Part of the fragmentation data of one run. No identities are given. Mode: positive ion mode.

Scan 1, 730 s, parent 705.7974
641.5112:15 690.1287:6 705.8038:100

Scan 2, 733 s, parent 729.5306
383.3142:10 411.3492:5 433.3282:7 467.4144:5 661.5371:100 662.5431:54 663.5456:11 685.4390:9 686.4451:5 705.4644:5 706.4798:5 727.4630:4 727.9744:4

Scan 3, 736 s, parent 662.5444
383.3152:36 405.2975:18 411.3500:13 523.4767:17 662.5442:100

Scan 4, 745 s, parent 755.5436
383.3170:4 405.2957:4 687.4500:5 687.5551:100 688.5617:52 689.5598:19

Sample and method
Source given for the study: food fermentation metagenome
Instrument: maXis
Preparation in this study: Standard ethanol extraction; C18 reversed-phase UHPLC, Bruker maXis Impact, positive polarity data-dependent LC-MS/MS.
Sample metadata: extract: ethanol; material: Salami_NFS; food description: 14 salami sopressata style; method: maXis Impact, C18 RP-UHPLC, positive mode LC-MS/MS
Title: GFOP - Food - Plate4 fermented
